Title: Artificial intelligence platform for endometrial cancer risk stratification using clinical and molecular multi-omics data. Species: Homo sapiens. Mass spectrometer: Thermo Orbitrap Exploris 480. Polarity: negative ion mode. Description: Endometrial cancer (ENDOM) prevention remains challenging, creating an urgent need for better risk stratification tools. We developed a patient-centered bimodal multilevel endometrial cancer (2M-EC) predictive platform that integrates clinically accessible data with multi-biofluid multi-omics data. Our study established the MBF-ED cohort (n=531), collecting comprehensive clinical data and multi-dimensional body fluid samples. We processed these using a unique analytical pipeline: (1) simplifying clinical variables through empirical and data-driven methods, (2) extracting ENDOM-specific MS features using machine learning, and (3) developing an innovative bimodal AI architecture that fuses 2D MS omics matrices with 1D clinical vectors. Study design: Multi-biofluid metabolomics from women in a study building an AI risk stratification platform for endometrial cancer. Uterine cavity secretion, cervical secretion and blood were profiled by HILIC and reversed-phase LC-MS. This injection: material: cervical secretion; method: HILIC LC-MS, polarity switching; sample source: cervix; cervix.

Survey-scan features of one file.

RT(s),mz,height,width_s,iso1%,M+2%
137,268.801,8.3e5,7,-,-
137,718.539,7.3e5,11,42,-
137,302.746,4.9e5,8,-,-
137,519.406,4.2e5,9,35,-
137,196.843,4.0e5,11,-,-
137,643.346,4.0e5,7,32,-
137,298.752,3.9e5,7,-,-
137,276.030,3.7e5,67,-,-
137,386.050,3.4e5,13,-,-
137,778.551,3.0e5,9,49,-
137,232.029,3.0e5,13,-,-
137,327.049,2.5e5,15,-,-
137,592.467,2.3e5,10,-,-
137,279.029,2.2e5,36,-,-
137,311.140,2.2e5,11,-,-
137,137.994,2.1e5,17,-,-
137,266.044,2.0e5,11,-,-
137,326.198,1.9e5,9,-,-
137,212.839,1.7e5,9,-,-
137,272.795,1.7e5,9,-,-
137,447.348,1.5e5,11,-,-
137,358.055,1.5e5,20,-,-
137,257.078,1.4e5,12,-,-
137,493.390,1.4e5,15,-,-
137,509.385,1.4e5,11,-,-
137,255.037,1.3e5,3,-,-
137,342.733,1.3e5,5,-,-
137,138.890,1.2e5,20,-,-
137,156.981,1.2e5,21,-,-
137,780.472,1.2e5,5,-,-
137,360.705,1.1e5,5,-,-
138,228.028,1.0e6,15,-,-
138,284.775,1.0e6,8,-,-
138,593.479,8.7e5,11,47,-
138,768.526,7.2e5,7,54,48
138,300.749,6.4e5,7,-,-
138,286.772,6.1e5,7,-,-
138,371.039,6.0e5,13,-,-
138,126.987,5.9e5,15,-,-
138,795.549,5.8e5,9,79,50
138,270.798,5.2e5,6,38,-
138,282.778,4.9e5,9,-,-
138,210.842,4.5e5,8,-,-
138,215.014,4.5e5,11,-,-
138,465.359,4.5e5,13,-,-
138,445.333,4.0e5,10,-,-
138,152.884,3.9e5,10,-,-
138,287.044,3.6e5,22,-,-
138,288.769,3.1e5,4,-,-
138,595.494,3.1e5,17,39,-
138,208.845,3.1e5,7,-,-
138,293.055,3.0e5,10,-,-
138,316.723,3.0e5,9,-,-
138,226.816,2.9e5,10,-,-
138,226.012,2.8e5,13,-,-
138,224.819,2.4e5,6,-,-
138,573.453,2.3e5,14,46,-
138,780.564,2.3e5,10,-,-
138,518.393,2.2e5,11,-,-
138,156.866,2.2e5,18,-,-
138,189.034,2.1e5,7,-,-
138,242.790,2.1e5,10,-,-
138,754.549,2.1e5,6,-,-
138,228.813,1.8e5,13,-,-
138,329.190,1.8e5,6,-,-
138,833.517,1.8e5,40,75,-
138,521.421,1.7e5,16,-,-
138,344.998,1.7e5,26,-,-
138,464.175,1.6e5,13,-,-
138,400.074,1.5e5,5,-,-
138,466.208,1.4e5,6,-,-
138,172.008,1.3e5,7,-,-
138,881.519,1.3e5,10,-,-
138,369.077,1.2e5,5,-,-
139,155.866,1.3e6,18,-,-
139,463.343,4.3e5,15,-,-
139,230.025,4.1e5,14,-,-
139,150.887,3.5e5,9,-,-
139,615.316,3.5e5,13,-,-
139,367.080,3.5e5,8,-,-
139,401.049,3.1e5,10,-,-
139,491.375,3.1e5,23,-,-
139,503.081,2.9e5,13,-,-
139,157.863,2.9e5,13,-,-
139,339.067,2.8e5,9,-,-
139,498.344,2.0e5,15,-,-
139,461.328,2.0e5,9,-,-
139,263.107,1.8e5,7,-,-
139,344.731,1.7e5,3,-,-
139,240.793,1.7e5,16,-,-
139,345.041,1.6e5,26,-,-
139,388.065,1.4e5,15,-,-
139,154.881,1.4e5,7,-,-
139,269.151,1.4e5,14,-,-
139,545.422,1.4e5,7,-,-
139,296.054,1.3e5,7,-,-
139,153.869,1.8e6,17,-,-
139,337.069,9.2e5,10,-,-
139,591.464,4.8e5,19,-,-
139,531.076,2.7e5,19,-,-
139,318.720,2.0e5,8,-,-
139,263.071,1.6e5,13,-,-
139,146.997,1.6e5,15,-,-
140,125.929,1.6e6,5,-,-
140,517.390,5.5e5,13,-,-
140,326.239,3.1e5,9,-,-
140,389.050,3.0e5,13,-,-
140,150.890,2.0e5,25,-,-
140,257.939,1.8e5,14,-,-
140,894.570,1.2e5,19,-,-
141,427.262,2.5e5,10,-,-
141,860.537,1.9e5,36,-,-
141,215.033,1.7e5,27,-,-
141,669.347,1.6e5,7,-,-
141,166.861,1.4e5,7,-,-
141,75.011,1.3e5,13,-,-
141,209.033,1.2e5,8,-,-
141,282.146,1.2e5,7,-,-
141,227.044,1.1e5,9,-,-
141,154.869,2.7e5,15,-,-
141,328.236,2.4e5,9,-,-
141,388.218,1.9e5,9,-,-
141,231.028,1.7e5,16,-,-
141,223.049,1.5e5,7,-,-
141,118.900,1.4e5,15,-,-
141,835.533,1.3e5,8,-,-
141,338.073,1.3e5,9,-,-
141,303.048,1.1e5,3,-,-
142,112.896,5.9e5,21,-,-
142,158.939,5.1e5,19,-,-
142,116.004,3.1e5,23,-,-
142,762.539,1.8e5,17,-,-
142,806.581,1.7e5,17,-,-
142,171.004,1.4e5,18,-,-
142,852.496,1.2e5,9,-,-
143,303.038,2.9e5,14,-,-
143,199.805,1.2e5,6,-,-
143,282.093,3.3e5,9,-,-
143,174.840,3.1e5,15,-,-
143,261.008,2.2e5,11,-,-
143,299.211,1.7e5,9,-,-
144,89.024,1.7e6,3,-,-
144,302.202,1.2e5,7,-,-
145,300.205,6.6e5,9,-,-
145,390.215,1.4e5,10,-,-
145,168.858,1.2e5,8,-,-
145,483.369,1.2e5,15,-,-
145,298.208,9.1e5,9,-,-
145,172.843,4.1e5,9,-,-
146,802.577,1.5e5,10,-,-
147,238.049,2.5e5,9,-,-
147,118.001,2.4e5,17,-,-
147,317.066,2.2e5,12,-,-
147,568.408,3.2e5,13,34,-
148,818.545,3.8e5,15,-,-
148,437.178,1.6e5,3,-,-
149,70.946,1.3e6,11,-,-
149,169.007,1.5e5,13,-,-
149,200.932,1.3e5,12,-,-
149,218.026,1.4e5,10,-,-
149,713.374,1.2e5,12,-,-
150,168.034,1.5e6,11,-,-
150,170.030,1.1e5,5,-,-
151,773.532,3.0e5,13,-,-
151,373.042,1.3e5,6,-,-
152,834.521,1.3e5,12,-,-
153,772.529,5.4e5,13,-,-
153,695.333,2.7e5,14,-,-
153,824.535,2.2e5,7,56,-
153,766.669,1.3e5,7,-,-
153,856.598,3.4e5,10,-,-
153,108.920,2.2e5,17,-,-
153,947.006,1.9e5,6,-,-
153,839.004,1.8e5,16,-,-
153,806.487,1.8e5,15,-,-
153,837.507,1.5e5,9,-,-
153,696.665,1.3e5,5,-,-
153,910.646,1.1e5,13,-,-
154,852.568,2.6e5,14,-,-
154,806.607,1.4e5,5,-,-
154,884.627,1.1e5,14,-,-
155,826.552,5.1e5,12,49,-
155,439.343,1.3e5,19,-,-
155,778.579,1.2e6,9,50,-
155,774.545,1.2e6,14,50,-
155,800.536,1.0e6,9,50,-
155,776.561,8.3e5,12,49,-
155,643.347,5.6e5,6,35,34
155,808.503,2.3e5,14,51,-
155,390.234,1.9e5,9,-,-
155,804.473,1.6e5,9,63,-
155,392.231,1.5e5,11,-,-
155,83.395,1.4e5,11,-,-
155,782.473,1.3e5,9,-,-
155,149.987,1.2e5,4,-,-
156,723.517,2.1e6,12,-,-
156,868.563,6.1e5,10,53,63
156,780.472,3.2e5,14,-,-
156,303.233,3.1e5,12,-,-
156,866.546,3.1e5,10,57,-
